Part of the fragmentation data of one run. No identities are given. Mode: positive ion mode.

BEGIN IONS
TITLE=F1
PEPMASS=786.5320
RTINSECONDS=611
87.0461 40
200.1262 9
203.1321 18
261.1751 6
417.2525 8
475.2972 4
591.3940 6
783.1949 4
783.5530 8
786.5328 100
END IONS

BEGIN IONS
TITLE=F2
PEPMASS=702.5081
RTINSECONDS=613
99.0846 33
157.1255 100
158.9682 51
177.1188 24
226.9560 75
233.1811 23
371.2508 25
681.4819 27
698.9708 91
699.4667 66
END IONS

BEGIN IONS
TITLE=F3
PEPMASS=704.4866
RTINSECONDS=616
90.9804 3
99.0834 3
115.0791 4
157.1250 14
158.9662 5
216.9295 3
226.9591 14
429.2899 3
681.4820 5
704.4840 100
END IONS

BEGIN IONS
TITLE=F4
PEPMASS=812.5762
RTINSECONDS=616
87.0459 100
117.0986 7
145.0901 11
175.1396 11
200.1275 16
203.1337 34
261.1785 8
319.2172 10
417.2505 8
475.2911 8
END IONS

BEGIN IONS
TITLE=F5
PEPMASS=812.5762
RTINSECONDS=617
87.0461 100
117.0926 10
145.0903 11
175.1367 11
200.1264 10
203.1323 33
233.1803 8
261.1755 12
341.2032 7
812.5734 11
END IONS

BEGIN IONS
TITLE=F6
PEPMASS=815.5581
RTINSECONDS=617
87.0461 48
145.0895 6
200.1263 6
203.1335 8
258.1703 4
261.1754 6
417.2538 4
812.5759 5
813.0758 4
815.5562 100
END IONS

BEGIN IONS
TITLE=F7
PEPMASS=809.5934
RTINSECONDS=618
87.0458 100
117.0927 10
145.0883 20
175.1378 10
200.1250 17
203.1310 44
229.1496 15
233.1795 14
261.1750 17
319.2196 10
END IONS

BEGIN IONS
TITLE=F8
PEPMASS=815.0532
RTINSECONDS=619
87.0456 32
145.0898 3
200.1267 6
203.1330 10
229.1469 3
261.1759 4
319.2161 3
812.0703 3
812.5773 4
815.0540 100
END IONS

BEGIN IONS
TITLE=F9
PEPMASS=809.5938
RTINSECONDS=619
87.0463 100
88.0485 9
117.0933 10
145.0892 11
175.1352 9
200.1252 14
203.1323 41
261.1737 10
341.2026 10
417.2568 8
END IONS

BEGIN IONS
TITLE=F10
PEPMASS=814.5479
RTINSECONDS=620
87.0458 30
145.0886 3
200.1263 3
203.1324 8
261.1732 3
341.1991 2
417.2506 2
812.0739 3
812.5726 2
814.5516 100
END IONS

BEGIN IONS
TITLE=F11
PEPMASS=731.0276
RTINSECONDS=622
87.0450 21
115.0771 17
157.1262 55
226.9560 18
710.5004 11
727.4889 100
727.9943 73
728.4937 36
728.9880 17
729.4949 11
END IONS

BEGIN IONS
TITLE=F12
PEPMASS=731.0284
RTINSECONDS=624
87.0458 31
115.0773 17
117.0919 16
157.1260 83
206.1458 16
226.9553 28
727.4896 100
727.9843 96
728.4940 70
729.0000 22
END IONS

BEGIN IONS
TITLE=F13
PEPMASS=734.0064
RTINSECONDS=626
87.0449 4
90.9769 5
99.0807 5
157.1263 20
158.9677 5
177.1207 6
215.1679 6
226.9560 12
711.0112 4
734.0076 100
END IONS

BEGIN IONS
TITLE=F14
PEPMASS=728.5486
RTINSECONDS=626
87.0467 28
99.0823 20
157.1260 100
215.1686 17
216.9302 18
226.9540 18
710.4943 18
725.1671 47
725.4936 47
725.8329 24
END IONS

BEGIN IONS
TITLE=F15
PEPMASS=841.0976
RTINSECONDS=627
87.0456 100
117.0942 19
145.0891 13
175.1370 13
200.1272 16
203.1330 47
233.1788 12
261.1724 18
319.2152 14
841.1029 16
END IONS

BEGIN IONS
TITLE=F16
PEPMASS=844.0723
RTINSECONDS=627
87.0457 20
145.0907 3
200.1259 5
203.1329 8
229.1473 3
261.1744 4
841.0950 3
841.6014 5
841.9297 4
844.0746 100
END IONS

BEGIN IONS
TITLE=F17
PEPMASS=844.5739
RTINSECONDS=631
81.0330 4
87.0456 32
200.1269 6
203.1332 10
319.2198 5
841.5976 9
841.9351 6
842.2681 5
842.6059 6
844.5753 100
END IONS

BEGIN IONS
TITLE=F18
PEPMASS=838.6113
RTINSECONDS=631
87.0458 100
117.0932 12
145.0888 11
157.1252 10
175.1370 9
200.1262 21
203.1326 42
226.9577 17
229.1483 12
261.1745 18
END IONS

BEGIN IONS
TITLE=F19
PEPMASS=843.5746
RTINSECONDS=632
87.0462 22
145.0880 4
200.1249 5
203.1316 8
261.1715 4
319.2133 3
841.1035 3
841.5991 7
841.9260 4
843.5744 100
END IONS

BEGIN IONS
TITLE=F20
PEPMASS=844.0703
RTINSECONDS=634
81.0324 3
87.0466 20
145.0889 5
200.1235 5
203.1331 6
707.4708 3
841.5937 11
841.9305 11
842.2657 9
844.0724 100
END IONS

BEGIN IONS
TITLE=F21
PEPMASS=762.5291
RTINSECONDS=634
87.0446 4
99.0824 4
157.1253 20
206.1436 6
215.1705 5
216.9242 3
226.9546 17
227.9592 3
371.2520 5
762.5251 100
END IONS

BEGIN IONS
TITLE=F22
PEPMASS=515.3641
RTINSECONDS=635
90.9786 8
158.9700 5
184.8908 13
242.8609 5
513.4234 4
515.3641 100
END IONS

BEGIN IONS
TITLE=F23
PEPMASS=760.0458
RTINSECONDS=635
99.0830 22
157.1259 90
216.9294 20
226.9549 50
371.2459 20
756.5052 81
757.0105 100
757.5170 49
758.0096 15
758.5332 15
END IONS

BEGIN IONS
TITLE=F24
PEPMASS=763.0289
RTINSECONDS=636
99.0839 6
157.1251 17
158.9692 5
177.1218 4
215.1683 4
216.9231 8
226.9546 17
273.2126 4
739.5201 4
763.0251 100
END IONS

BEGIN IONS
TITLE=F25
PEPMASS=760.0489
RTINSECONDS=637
99.0812 21
157.1260 80
158.9667 23
215.1708 27
216.9258 20
226.9562 49
756.5109 81
757.0109 100
757.5153 47
758.0082 24
END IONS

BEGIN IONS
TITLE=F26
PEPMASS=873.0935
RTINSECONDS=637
87.0460 20
200.1262 6
203.1319 8
226.9547 4
258.1677 4
261.1753 7
319.2174 3
870.1169 4
870.6174 8
873.0952 100
END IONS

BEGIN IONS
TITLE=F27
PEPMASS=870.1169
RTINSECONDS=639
87.0454 100
117.0930 13
145.0886 18
200.1248 16
203.1309 53
226.9536 17
261.1750 23
341.1978 12
417.2550 13
870.1188 25
END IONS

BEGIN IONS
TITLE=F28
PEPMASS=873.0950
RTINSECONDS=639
87.0453 23
145.0893 4
200.1261 8
203.1310 10
226.9548 3
261.1726 3
870.1173 3
870.6165 7
871.1130 2
873.0957 100
END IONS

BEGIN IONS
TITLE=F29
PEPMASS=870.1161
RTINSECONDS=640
87.0460 100
117.0930 19
145.0887 19
175.1364 12
200.1255 28
203.1321 51
226.9529 11
261.1733 19
319.2159 13
870.1089 20
END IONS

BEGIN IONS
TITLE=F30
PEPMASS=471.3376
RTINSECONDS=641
135.0040 7
471.3391 100
END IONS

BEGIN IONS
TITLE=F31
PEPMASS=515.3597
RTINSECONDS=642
90.9781 11
158.9677 11
176.0720 7
184.8929 8
216.9282 5
226.9536 8
252.8781 5
469.3264 6
515.3630 100
END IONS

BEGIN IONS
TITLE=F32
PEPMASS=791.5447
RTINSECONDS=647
99.0821 9
157.1252 14
158.9681 3
177.1222 4
206.1452 4
215.1702 4
216.9247 5
226.9556 14
429.2903 3
791.5468 100
END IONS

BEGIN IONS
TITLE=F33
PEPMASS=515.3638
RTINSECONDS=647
90.9772 6
107.9697 5
158.9674 14
226.9565 10
243.9469 6
513.4224 5
515.3625 100
END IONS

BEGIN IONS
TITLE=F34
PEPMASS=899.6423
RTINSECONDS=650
81.0331 12
87.0453 100
200.1250 18
203.1320 41
226.9569 14
229.1463 20
233.1798 14
261.1748 29
319.2162 13
899.6402 46
END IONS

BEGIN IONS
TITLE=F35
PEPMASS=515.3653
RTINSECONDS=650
90.9787 8
128.9538 6
158.9656 21
184.8917 10
216.9248 6
226.9536 6
515.3625 100
END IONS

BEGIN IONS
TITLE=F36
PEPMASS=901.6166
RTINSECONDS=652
87.0460 24
200.1256 5
203.1312 11
226.9550 6
309.2840 3
341.2020 3
899.1466 5
899.6416 9
899.9702 5
901.6154 100
END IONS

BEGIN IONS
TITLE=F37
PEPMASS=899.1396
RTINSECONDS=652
87.0456 100
117.0950 17
145.0902 21
200.1264 26
203.1314 60
226.9548 17
229.1487 16
261.1741 23
309.2847 27
899.1425 27
END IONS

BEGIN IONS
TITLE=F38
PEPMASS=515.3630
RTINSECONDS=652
90.9780 9
107.9701 9
158.9675 9
184.8954 7
226.9566 14
243.9454 7
513.4229 4
515.3629 100
END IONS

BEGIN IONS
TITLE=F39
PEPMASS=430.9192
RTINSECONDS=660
90.9779 72
158.9676 100
161.0216 5
162.0529 4
184.8944 6
226.9560 42
428.3118 12
429.2899 35
END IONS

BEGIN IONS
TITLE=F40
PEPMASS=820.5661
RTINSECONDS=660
87.0454 6
99.0844 5
157.1255 14
206.1444 3
215.1687 4
216.9258 6
226.9553 14
233.1806 3
785.5237 5
820.5648 100
END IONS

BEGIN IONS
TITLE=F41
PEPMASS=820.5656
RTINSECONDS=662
87.0458 3
99.0823 7
115.0758 3
157.1245 15
216.9255 5
226.9534 12
352.9037 5
820.5648 100
END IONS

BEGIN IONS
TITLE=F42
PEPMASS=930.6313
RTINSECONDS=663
87.0453 17
200.1263 7
203.1321 11
226.9553 8
229.1455 4
258.1689 5
261.1754 5
928.1485 8
928.6543 8
930.6357 100
END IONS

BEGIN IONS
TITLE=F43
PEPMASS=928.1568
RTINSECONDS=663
87.0455 100
117.0929 13
200.1230 25
203.1329 49
226.9538 29
229.1466 15
261.1725 15
319.2160 16
417.2487 12
928.1551 38
END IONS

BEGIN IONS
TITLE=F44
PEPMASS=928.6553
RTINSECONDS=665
87.0447 100
117.0940 17
158.9678 17
175.1370 15
200.1271 37
203.1309 54
226.9562 28
261.1763 18
475.2937 13
928.6556 41
END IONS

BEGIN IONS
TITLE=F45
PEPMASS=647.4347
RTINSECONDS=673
87.0459 18
158.9654 9
175.1370 4
226.9562 7
647.4358 100
END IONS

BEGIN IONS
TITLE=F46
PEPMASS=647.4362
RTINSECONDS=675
87.0460 13
117.0928 4
158.9687 6
175.1352 3
216.9265 3
226.9544 11
261.1717 4
417.2520 3
632.4374 4
647.4329 100
END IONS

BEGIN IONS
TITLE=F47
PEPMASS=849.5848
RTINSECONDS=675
157.1243 12
158.9652 8
215.1676 8
216.9260 9
218.9241 6
226.9558 23
309.2876 8
814.5461 5
847.6002 6
849.5866 100
END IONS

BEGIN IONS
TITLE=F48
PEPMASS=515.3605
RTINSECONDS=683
90.9774 11
107.9684 5
158.9664 19
175.0395 7
175.9554 5
184.8911 5
226.9533 7
513.3407 4
515.3610 100
END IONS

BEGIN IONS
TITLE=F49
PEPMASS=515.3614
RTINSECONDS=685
90.9773 11
107.9701 5
158.9668 14
172.9843 4
175.0359 5
175.9592 4
216.9249 4
226.9551 12
469.3319 4
515.3591 100
END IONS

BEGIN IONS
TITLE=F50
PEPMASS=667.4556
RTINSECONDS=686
87.0438 31
90.9772 22
117.0923 10
158.9665 55
175.1327 8
203.1324 13
226.9551 70
319.2121 8
651.4396 11
667.4577 100
END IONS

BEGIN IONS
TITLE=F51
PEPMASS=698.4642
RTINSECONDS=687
87.0447 11
90.9773 8
157.1243 6
158.9650 19
226.9541 82
362.9330 8
675.4657 5
698.4590 100
END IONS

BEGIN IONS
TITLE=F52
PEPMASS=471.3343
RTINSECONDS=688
135.0052 6
471.3323 100
END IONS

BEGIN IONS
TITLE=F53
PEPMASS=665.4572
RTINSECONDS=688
87.0442 62
90.9784 18
158.9655 37
203.1293 12
226.9547 100
475.2905 11
646.4314 11
651.7740 13
652.1185 12
663.4740 12
END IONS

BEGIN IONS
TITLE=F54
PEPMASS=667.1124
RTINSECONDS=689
87.0445 19
90.9777 6
117.0929 5
158.9666 20
226.9539 24
229.1433 3
475.2844 3
649.4197 3
652.4490 3
667.1132 100
END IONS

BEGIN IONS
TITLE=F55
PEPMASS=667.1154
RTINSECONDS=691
87.0459 20
90.9775 9
158.9659 15
200.1238 3
203.1292 4
226.9541 29
646.4374 3
651.4532 3
652.1047 4
667.1140 100
END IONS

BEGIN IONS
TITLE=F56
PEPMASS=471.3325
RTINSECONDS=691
440.3387 5
469.3812 5
471.3333 100
END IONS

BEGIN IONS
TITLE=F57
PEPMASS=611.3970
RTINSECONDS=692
87.0463 14
90.9760 9
132.9896 6
158.9648 9
200.9542 24
226.9504 10
336.9333 5
588.3857 8
609.3423 6
611.3931 100
END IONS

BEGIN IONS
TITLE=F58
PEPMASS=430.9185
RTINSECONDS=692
90.9778 100
158.9664 88
226.9534 42
428.3120 18
429.2868 37
END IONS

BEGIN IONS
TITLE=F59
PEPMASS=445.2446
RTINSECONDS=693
90.9800 13
107.9672 11
158.9638 7
399.2394 25
400.2408 8
443.3397 16
445.2436 100
END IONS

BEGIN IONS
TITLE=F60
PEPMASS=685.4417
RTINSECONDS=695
87.0464 5
90.9761 4
158.9674 8
216.9286 11
226.9549 17
683.4510 17
685.4416 100
END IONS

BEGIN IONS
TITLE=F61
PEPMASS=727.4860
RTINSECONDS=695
90.9769 7
158.9673 8
216.9275 10
226.9525 22
685.4417 100
686.4476 22
724.8292 27
725.1541 25
725.4901 27
727.4794 77
END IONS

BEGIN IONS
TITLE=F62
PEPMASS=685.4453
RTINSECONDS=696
158.9677 5
226.9551 13
243.9488 5
666.7848 4
667.4584 4
683.4491 6
683.9443 7
685.4437 100
END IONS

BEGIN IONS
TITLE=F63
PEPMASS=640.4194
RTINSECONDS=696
87.0448 11
90.9784 6
158.9663 6
163.0004 9
200.9507 9
226.9565 20
230.9902 6
298.9737 6
637.4269 7
640.4176 100
END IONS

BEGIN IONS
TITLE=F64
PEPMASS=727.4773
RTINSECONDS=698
216.9267 16
226.9547 20
685.4417 100
686.4445 45
687.4493 18
724.8223 19
725.1533 24
725.4998 14
725.8274 10
727.4791 66
END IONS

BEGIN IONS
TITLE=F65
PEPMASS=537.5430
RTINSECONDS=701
254.2500 3
281.3006 11
282.2824 100
283.2863 20
299.3090 24
300.3124 4
310.3159 3
537.5389 3
END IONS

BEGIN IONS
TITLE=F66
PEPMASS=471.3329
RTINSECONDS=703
469.3236 5
471.3356 100
END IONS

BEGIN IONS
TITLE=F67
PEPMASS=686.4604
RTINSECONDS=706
87.0446 12
158.9671 3
200.1245 3
203.1276 4
226.9541 5
261.1707 2
671.1195 5
671.4615 5
683.4540 3
686.4603 100
END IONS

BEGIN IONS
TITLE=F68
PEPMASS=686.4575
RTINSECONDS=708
81.0317 3
87.0451 14
145.0895 3
203.1287 3
226.9544 4
417.2531 4
670.7892 4
683.9606 4
684.4525 3
686.4581 100
END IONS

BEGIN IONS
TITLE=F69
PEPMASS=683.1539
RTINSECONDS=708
87.0446 100
158.9656 23
203.1290 22
226.9528 60
261.1653 16
417.2527 26
475.2933 20
670.7823 43
671.1337 25
671.4595 24
END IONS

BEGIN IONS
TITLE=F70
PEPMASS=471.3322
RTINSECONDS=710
90.9766 6
135.0039 4
200.9532 6
471.3300 100
END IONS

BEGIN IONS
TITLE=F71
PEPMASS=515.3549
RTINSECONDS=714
90.9770 12
107.9675 8
158.9656 15
175.0336 8
175.9539 4
226.9533 8
311.0117 4
469.3131 4
515.3574 100
END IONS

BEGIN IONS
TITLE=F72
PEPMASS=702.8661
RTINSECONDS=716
87.0441 5
90.9769 10
158.9658 20
226.9535 100
294.9405 8
362.9327 11
430.9163 4
690.4672 4
699.4561 12
699.9551 4
END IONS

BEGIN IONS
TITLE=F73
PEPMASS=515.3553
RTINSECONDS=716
90.9764 10
158.9656 15
175.0371 7
226.9556 11
243.9400 5
469.3125 4
513.3422 4
513.4211 4
515.3581 100
END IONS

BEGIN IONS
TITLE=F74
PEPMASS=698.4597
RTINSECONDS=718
87.0438 26
158.9654 28
226.9531 89
362.9299 10
675.4517 10
695.4806 8
695.7990 6
696.1367 11
696.8082 7
698.4597 100
END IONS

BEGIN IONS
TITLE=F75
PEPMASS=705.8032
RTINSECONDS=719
87.0445 19
90.9768 6
158.9656 12
200.1226 5
203.1293 7
226.9531 77
294.9392 6
362.9296 11
430.9194 5
705.8055 100
END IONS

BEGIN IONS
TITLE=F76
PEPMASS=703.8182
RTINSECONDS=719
87.0445 19
90.9786 7
158.9660 20
200.1243 7
203.1307 10
226.9537 100
229.1443 6
294.9425 7
362.9287 7
690.1411 7
END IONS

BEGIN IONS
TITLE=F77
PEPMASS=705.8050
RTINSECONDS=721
87.0451 11
90.9769 3
158.9666 13
203.1307 8
226.9541 49
294.9410 3
362.9296 5
417.2458 3
475.2921 4
705.8047 100
END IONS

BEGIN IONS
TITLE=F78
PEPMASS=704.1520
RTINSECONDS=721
87.0439 16
90.9772 8
158.9670 26
203.1302 8
226.9537 100
294.9384 7
362.9302 13
510.3296 5
690.1381 5
690.4658 5
END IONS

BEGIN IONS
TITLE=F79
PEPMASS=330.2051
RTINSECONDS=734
83.0597 8
107.0608 11
124.0876 94
125.0703 9
148.0870 26
165.1149 100
166.0994 21
190.1004 9
207.1264 40
230.1413 19
END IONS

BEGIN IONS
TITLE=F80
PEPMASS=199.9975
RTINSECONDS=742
84.9611 16
114.9517 9
114.9721 16
122.9513 9
128.9514 11
140.9606 17
158.9711 40
174.9842 21
176.9817 100
194.9929 36
END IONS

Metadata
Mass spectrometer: maXis
Run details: method: C18 reversed-phase UHPLC, positive mode, maXis Impact; run type: blank
Title: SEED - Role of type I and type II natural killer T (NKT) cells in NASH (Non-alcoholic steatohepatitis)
